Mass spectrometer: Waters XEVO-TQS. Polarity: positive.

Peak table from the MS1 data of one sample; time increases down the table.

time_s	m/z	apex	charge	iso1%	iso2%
218	155.800	2.5e6	-	-	-
218	74.770	2.4e6	-	-	-
218	131.543	2.3e6	-	-	-
218	96.852	1.9e6	-	-	-
218	85.267	1.7e6	-	-	-
219	144.664	3.1e6	-	-	-
219	199.324	2.7e6	-	-	-
219	141.207	2.5e6	-	-	-
219	130.902	2.5e6	-	-	-
219	100.244	2.0e6	-	-	-
220	131.094	2.7e6	-	-	-
220	156.825	2.4e6	-	-	-
220	105.876	2.2e6	-	-	-
220	159.833	2.1e6	-	-	-
221	132.119	3.4e6	-	-	-
221	127.638	3.0e6	-	-	-
221	99.796	2.4e6	-	-	-
221	125.974	2.3e6	-	-	-
221	174.938	2.0e6	-	-	-
221	133.719	2.0e6	-	-	-
221	98.260	1.9e6	-	-	-
222	122.262	3.4e6	-	-	-
222	143.703	3.1e6	-	-	-
222	256.737	3.0e6	-	-	-
222	182.875	2.7e6	-	-	-
222	217.053	2.2e6	-	-	-
222	161.689	2.2e6	-	-	-
222	99.988	2.0e6	-	-	-
222	70.162	2.0e6	-	-	-
223	145.112	3.0e6	-	-	-
223	123.414	3.0e6	-	-	-
223	176.410	2.7e6	-	-	-
223	185.051	2.7e6	-	-	-
223	132.823	2.6e6	-	-	-
224	122.198	3.7e6	-	-	-
224	126.038	3.4e6	-	-	-
224	218.974	3.2e6	-	-	-
224	85.075	3.1e6	-	-	-
224	131.991	2.9e6	-	-	-
224	112.789	2.8e6	-	-	-
